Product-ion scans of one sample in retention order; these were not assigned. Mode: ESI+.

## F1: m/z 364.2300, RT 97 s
99.0835	325
101.0665	162
109.1384	137
115.0233	186
125.0314	111
148.9885	124
150.1717	93
157.0663	222
169.1106	265
211.2507	262
225.2326	102
232.2790	175
234.1460	201
241.1563	105
247.2973	237
248.2107	513
251.1636	340
259.1153	122
261.2040	116
267.0956	132
274.0974	165
277.3370	111
287.1187	175
300.9191	698
304.2578	186
305.1679	333
305.9476	256
319.2847	278
320.1953	155
321.0326	111
323.0741	315
323.9732	165
346.3874	999
347.2953	305
348.2600	263
355.8658	109

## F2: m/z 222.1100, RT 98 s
126.1051	89
133.9651	115
162.2058	82
163.0738	22
165.1751	156
178.1731	999
181.0464	95
187.1880	59
194.1876	123
204.1423	648

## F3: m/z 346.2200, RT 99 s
97.0752	64
108.1420	55
111.0484	52
114.0317	41
137.1814	43
169.1102	80
191.1095	76
193.1104	48
201.0981	83
216.2660	101
241.2212	80
243.0333	43
245.1477	56
247.1354	84
248.1257	201
261.1711	51
265.1955	363
268.1772	44
283.0770	661
284.1256	117
285.3134	63
286.1115	498
287.0677	170
288.0495	43
289.1054	70
295.3175	98
297.2841	47
301.1621	756
302.0742	250
311.2554	133
316.2759	44
318.1370	46
328.1766	544
329.1743	999
330.0462	45
331.3245	78

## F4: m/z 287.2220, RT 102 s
58.0893	27
97.0462	24
101.1369	27
123.0630	112
129.0967	61
146.1516	37
149.1533	52
160.0168	21
173.1512	51
175.1535	81
177.0788	395
178.1226	27
185.1982	277
187.1904	24
189.2449	26
190.0858	51
195.1404	51
199.1338	87
203.1097	112
206.0770	37
213.1268	141
223.1631	49
224.1738	22
225.0302	71
227.0851	145
230.0977	56
241.2675	51
242.1685	131
243.1909	91
244.1959	105
245.1915	747
245.9954	40
251.0987	132
259.1639	112
269.1866	999
270.2388	303

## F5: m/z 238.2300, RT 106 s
113.0546	30
124.1005	366
126.1649	100
138.1040	392
139.1680	297
166.2084	999
178.0342	139
178.9765	31
181.1921	134
196.1056	56
197.0202	273
220.2055	210
221.1770	94

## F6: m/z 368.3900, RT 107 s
123.1604	65
147.8649	83
151.0195	106
173.1397	114
178.9786	124
189.0951	131
194.0110	54
195.0553	61
196.9925	114
198.1343	60
202.0689	97
209.0557	57
228.2331	77
239.0592	173
241.2813	83
270.0919	268
279.1193	182
282.9030	85
284.3087	138
289.0258	103
292.3506	109
294.9664	78
305.2723	157
306.0376	120
307.1547	177
308.2540	80
309.0680	351
322.8373	562
324.3998	217
325.1149	382
327.0447	599
332.2292	195
340.4057	280
350.2188	999
351.2182	730
351.9591	98

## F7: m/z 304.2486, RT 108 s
117.0497	67
131.1012	61
183.1353	49
204.0045	259
212.8481	34
215.1208	40
223.2614	24
225.1088	102
241.2503	439
243.1537	130
243.8051	830
245.2506	164
248.1243	85
261.0190	54
277.2043	73
286.3090	698
287.1898	999

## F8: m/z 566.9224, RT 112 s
173.0894	50
269.2216	45
325.2421	76
326.1617	52
355.0156	51
394.3253	74
425.2065	97
427.2041	122
436.2885	46
445.3241	94
448.2149	54
469.0927	172
476.9467	65
479.3147	100
485.3972	52
487.1962	46
497.9639	63
504.0523	71
505.1054	53
505.9230	224
507.1156	267
509.2434	118
509.9751	75
511.3896	57
514.3350	48
521.4588	87
523.1794	54
525.9842	431
531.0533	62
532.2191	80
540.0349	66
541.1254	57
549.1473	999
550.3424	173
557.5244	68
558.5567	156

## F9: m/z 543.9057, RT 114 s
155.1256	73
239.2119	76
287.1482	76
297.3678	107
307.1730	99
313.1604	152
343.0638	206
355.3017	338
359.1265	95
383.3269	159
384.9741	92
412.6955	105
427.2805	72
435.1451	195
436.2029	76
441.0385	105
442.4358	101
444.4235	72
446.3040	77
454.8553	107
456.8838	98
458.0730	71
463.2357	174
480.3912	211
481.4767	285
482.3328	106
484.0063	274
485.4728	118
496.0460	116
499.4305	560
500.3146	145
502.7805	111
508.2861	120
525.4012	536
526.3378	896
527.2255	999

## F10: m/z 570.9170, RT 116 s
183.0289	86
233.1824	71
283.1706	61
307.0691	65
361.0953	62
371.2534	63
427.1636	113
430.1248	150
431.1549	147
449.1638	62
459.0531	118
465.1123	102
473.1595	96
482.9908	154
489.1304	63
490.4504	69
497.1425	97
499.1617	103
507.2846	105
508.3397	115
508.9736	68
510.4677	201
511.2507	289
512.2332	69
513.1234	66
525.7053	460
526.6231	315
527.6151	132
529.8881	348
536.3156	70
539.2699	67
544.1755	75
552.3344	448
553.1815	999
554.1329	349
562.2413	90

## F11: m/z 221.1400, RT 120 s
91.9425	93
101.8679	93
118.9838	514
124.9380	264
137.0821	999
161.0307	521
161.0815	400
161.0957	167
165.0893	158
179.0429	113
179.0934	278
202.9129	134
203.1062	189
203.1429	224

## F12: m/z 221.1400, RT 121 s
99.0909	61
110.1277	26
124.0105	32
125.0871	22
137.1429	26
151.1641	27
161.1767	37
162.0968	61
176.1350	29
179.1388	223
179.9085	25
193.1668	74
203.1196	999
204.0730	71

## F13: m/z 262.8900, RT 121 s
100.1397	18
104.9924	123
109.0997	22
124.9380	27
142.9448	22
152.8375	16
164.9294	139
220.9259	66
245.1143	21
245.1554	22
260.7159	21
262.8879	999

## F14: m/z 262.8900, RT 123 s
109.1308	25
117.1475	54
123.0987	63
132.1310	31
135.1221	49
150.9861	29
151.8291	39
163.1182	33
164.9651	49
167.1087	56
177.8852	46
181.1964	24
185.1236	52
186.1357	39
186.9974	38
190.1671	29
191.0923	29
193.2207	23
200.7852	21
201.8771	28
203.0310	137
207.0697	80
218.2182	34
219.0334	33
221.0251	139
221.8951	130
227.2654	62
231.0291	35
233.1759	30
234.1916	45
234.9951	22
243.3089	70
245.2204	999
246.1085	136
254.1122	33

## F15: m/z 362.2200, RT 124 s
101.1262	137
113.1314	130
141.1071	68
169.0827	270
183.0833	68
187.0228	141
193.1465	68
213.9121	79
217.0281	129
221.2610	132
222.9493	76
232.1815	511
233.0359	191
235.1049	100
241.2666	181
243.2546	88
253.2774	82
259.3155	71
280.9500	326
288.2096	114
290.1725	147
291.0545	104
299.1101	839
300.2054	149
302.1150	187
303.1768	114
309.3192	66
313.2073	120
317.2244	624
320.0227	118
326.1251	77
327.2633	313
335.0903	70
344.2888	382
345.1597	999
346.1443	83

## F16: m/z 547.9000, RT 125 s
181.1929	138
235.1409	312
293.2180	153
296.3676	124
311.1499	139
314.9734	138
355.0353	130
358.3856	148
363.0233	143
372.2773	116
373.9489	169
399.3567	302
425.3546	569
427.3523	206
456.1632	188
460.0681	159
467.3331	346
474.2209	165
476.2200	169
484.4098	276
485.1730	480
486.0867	141
487.3724	294
488.0797	497
489.2778	364
491.2576	394
502.9720	171
503.9464	261
505.2752	317
509.8395	200
511.9835	434
526.4036	123
529.9210	999
530.6532	445
531.3484	438
539.8929	400

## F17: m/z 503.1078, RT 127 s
109.0520	41
221.1379	404
268.8454	66
281.0763	999
282.1272	56
299.0853	62
303.1938	50
309.1121	70
327.0953	48
341.0605	211
362.8316	50
371.9319	45
400.1042	56
401.0008	43
405.0722	245
415.1022	428
416.2604	66
418.0089	46
418.8660	57
421.1765	123
428.0754	43
439.9911	245
443.0907	208
444.5293	170
445.6769	45
447.4752	56
449.9483	43
457.3880	105
458.2049	86
459.2503	125
460.4605	134
467.0789	52
468.2013	177
484.3553	162
485.1822	505
486.2185	167

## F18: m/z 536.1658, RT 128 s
149.0448	470
167.0554	182
221.0842	100
223.0634	96
225.0428	35
239.0946	61
281.0510	513
299.0616	999
326.9643	30
341.0172	61
344.9763	220
359.0283	170
415.0363	429
503.1061	23

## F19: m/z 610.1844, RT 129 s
149.0448	155
167.0553	58
221.0842	244
225.0428	25
239.0948	141
281.0510	103
285.0094	282
299.0616	228
344.9760	47
355.0698	999
400.9848	92
415.0361	88
418.9951	83
489.0542	23

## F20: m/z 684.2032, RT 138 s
149.0446	270
167.0552	86
221.0841	290
223.0629	56
225.0429	258
239.0952	164
281.0509	106
285.0090	208
299.0614	142
341.0176	396
342.9965	22
355.0698	522
359.0282	999
400.9834	72
415.0384	26
418.9937	62
429.0881	344
475.0049	51

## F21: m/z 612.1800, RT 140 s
106.9128	24
149.0446	217
151.0410	47
167.0551	93
221.0841	292
222.0846	82
223.0813	107
225.0430	33
239.0950	162
240.0957	23
241.0904	68
281.0507	99
282.0518	35
283.0465	83
285.0095	259
286.0101	115
287.0061	180
299.0610	163
300.0626	78
301.0586	142
346.9766	27
355.0693	652
356.0700	395
357.0671	999
400.9808	27
401.9882	25
402.9817	102
415.0348	47
416.0394	31
417.0322	100
418.9968	34
419.9963	37
420.9926	92
491.0548	55

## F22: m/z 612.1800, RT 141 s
221.0918	21
268.9851	37
281.1513	57
283.1224	48
355.0620	523
356.1807	387
357.0794	999
371.2977	45
373.1653	37
491.1760	36
579.2669	63
593.7810	35
594.6139	47
595.3617	93

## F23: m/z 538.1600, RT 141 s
149.0448	719
150.0435	75
151.0415	165
167.0551	259
168.0550	27
169.0520	85
221.0839	88
223.0642	109
224.0634	39
225.0589	59
230.1173	24
239.0952	61
241.0889	28
281.0508	364
282.0515	200
283.0478	443
299.0612	717
299.7721	27
300.0617	379
301.0585	999
303.8230	22
341.0202	28
341.8083	21
343.0163	85
344.9772	111
345.9758	65
346.9736	236
359.0295	68
360.0269	47
361.0257	192
415.0365	74
416.0365	107
417.0345	720
418.4821	23
426.4303	21
505.1011	48

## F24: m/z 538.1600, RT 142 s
281.0515	74
282.0253	46
283.0333	129
504.2185	20
505.1512	392
519.9900	43
521.1674	999

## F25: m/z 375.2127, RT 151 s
85.1095	54
97.0154	61
99.1087	58
115.0359	39
132.0149	41
150.9746	35
153.0372	34
157.1907	47
159.0615	57
186.1569	78
215.1081	68
241.2023	35
243.2083	53
245.0311	47
246.2816	70
257.1533	42
272.9372	51
278.2764	50
278.8995	123
285.0631	82
287.2833	80
293.2233	39
295.2902	56
296.7380	60
299.2557	58
310.9615	47
313.1191	572
316.1919	138
316.9908	172
328.7925	40
331.2452	999
332.0865	42
333.9724	42
335.9667	33
341.0594	399
359.2013	984

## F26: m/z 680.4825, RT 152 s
175.1410	81
183.0460	181
255.7629	100
298.0964	131
323.2111	117
353.7684	111
412.3871	111
425.2986	95
433.1370	141
466.4698	112
473.2937	131
495.6510	111
535.0288	81
537.2328	98
538.0793	88
549.5049	93
551.0719	163
561.1586	81
576.7979	193
582.1958	517
583.0421	102
591.5295	272
599.3129	242
608.5505	94
617.6343	245
621.1627	141
622.4669	95
624.3486	362
631.4685	198
635.2504	247
636.4197	244
638.3192	98
644.6805	227
646.5734	109
662.4644	999
663.4567	876

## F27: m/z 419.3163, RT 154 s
125.1165	177
127.1339	270
128.0249	102
185.1692	100
191.0053	125
201.0029	97
213.1445	91
257.1734	91
264.2400	107
277.1758	99
282.2289	88
290.1081	122
300.0070	163
300.9998	107
302.8202	220
313.2380	92
315.0857	118
321.9983	231
332.1315	121
333.2320	104
336.1956	119
339.2733	376
351.7280	100
357.3548	756
360.2846	128
364.2023	103
367.3651	131
375.1762	999
376.0618	191
384.3849	131
385.3482	358
401.3622	150
402.1714	879
403.1866	871
411.9498	156
413.8705	190

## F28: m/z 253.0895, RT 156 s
123.1305	29
137.0497	29
138.1737	124
140.1830	38
151.1360	30
155.1416	30
156.1357	26
173.1967	42
177.0993	21
179.1549	30
180.1832	291
183.1032	26
193.0874	40
193.8939	42
195.1656	277
197.1723	24
211.1721	69
217.1798	81
225.1033	31
235.1977	999
236.2744	290

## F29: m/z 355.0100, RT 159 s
103.0491	78
137.8934	50
160.0883	110
160.9721	86
162.0824	384
166.0049	47
175.0219	91
226.2477	46
247.0844	47
253.1188	103
255.0543	45
257.0487	90
265.1309	65
267.0815	115
281.3300	125
285.0483	71
291.2865	49
292.1779	80
293.1677	59
294.3070	46
295.0118	250
296.3152	85
297.1411	78
302.1965	75
309.0727	237
310.1975	207
311.1759	670
319.1833	72
323.0999	61
326.3775	108
327.3390	58
336.1624	186
337.1821	999
338.1888	142
339.1249	55
346.2678	86

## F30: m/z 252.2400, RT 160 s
138.0967	347
140.1272	145
153.1297	218
155.1891	59
180.1472	999
180.8812	21
192.0488	24
195.2308	114
211.1112	22
234.1752	143
235.1129	53

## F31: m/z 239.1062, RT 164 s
88.1240	77
119.1129	30
126.8411	42
131.8431	27
133.1074	120
138.1243	69
147.0845	54
153.1718	43
155.0781	217
161.0891	42
177.0830	117
181.2234	149
182.1692	72
196.2062	80
203.1677	200
206.0020	21
207.1644	298
211.1994	160
220.1323	70
221.1695	999

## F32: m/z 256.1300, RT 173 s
98.0964	22
156.1384	122
174.1489	999
256.1313	227

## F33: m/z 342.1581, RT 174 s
212.9451	218
239.1707	73
279.1390	40
281.2887	49
286.1648	33
296.3013	21
297.2209	252
298.1764	39
306.1923	23
307.2561	42
310.2357	42
324.2350	429
325.1770	999
333.8080	31

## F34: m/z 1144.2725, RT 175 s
310.2971	23
373.3666	43
385.1943	32
406.3682	35
577.3452	113
603.4806	25
640.3457	67
769.2830	210
853.9523	28
859.7352	40
865.5924	42
893.7474	52
900.4052	24
944.4071	47
961.4988	541
962.4310	25
986.0924	61
1005.5095	45
1014.8102	32
1044.9020	21
1051.5706	77
1098.4784	44
1100.8953	35
1109.3566	999
1112.7513	101
1118.4894	87
1126.5546	155
1127.3811	392
1133.4382	68

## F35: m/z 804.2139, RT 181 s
495.5715	32
605.7664	54
619.5966	999
620.4397	22
678.8063	22
742.9402	24
751.0474	20
759.4586	44
769.3092	477
770.0005	25
772.4615	30
786.4745	164
787.3829	381
796.1682	39

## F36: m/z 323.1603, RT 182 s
221.0714	174
239.0890	999
304.2699	32
305.1485	113

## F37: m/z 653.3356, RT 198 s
325.1389	31
488.2672	26
489.1175	442
490.2759	23
569.6539	27
571.1220	638
572.1757	27
636.4515	999

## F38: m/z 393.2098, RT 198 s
132.9401	19
177.0968	18
205.0954	31
218.9987	20
227.1446	18
229.0206	558
232.1775	35
236.2775	23
249.1199	23
251.1570	23
252.1780	43
275.1191	28
279.1521	29
280.2641	23
293.1422	15
295.1032	15
303.2275	19
305.1645	47
311.0691	754
312.1196	73
317.2733	17
319.1288	27
333.2187	108
335.1532	62
347.2841	23
349.0803	24
357.7605	20
359.2882	17
361.2006	15
374.1494	33
375.1886	147
376.2906	71
384.3932	427
385.3424	28
393.2136	999

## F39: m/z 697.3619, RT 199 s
515.1133	28
531.0893	31
531.9680	51
533.1337	813
534.1958	50
597.0306	42
599.4337	72
614.5573	101
615.2232	717
616.2698	61
635.5060	27
636.4410	27
637.2654	94
639.1636	63
652.2747	24
653.1656	43
662.6219	25
679.7397	217
680.5266	999
681.4488	23
688.8622	55

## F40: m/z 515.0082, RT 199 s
104.9924	370
186.9953	999
268.9984	537

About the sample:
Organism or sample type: Homo sapiens
Acquired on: LTQ Orbitrap Velos
Method: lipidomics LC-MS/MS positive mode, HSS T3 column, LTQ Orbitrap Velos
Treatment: icMERS-CoV infection
Material: primary human airway epithelial cells
Time: 0 h
Title: Primary human airway epithelial cells lipidome response to an icMERS coronavirus MHAE003
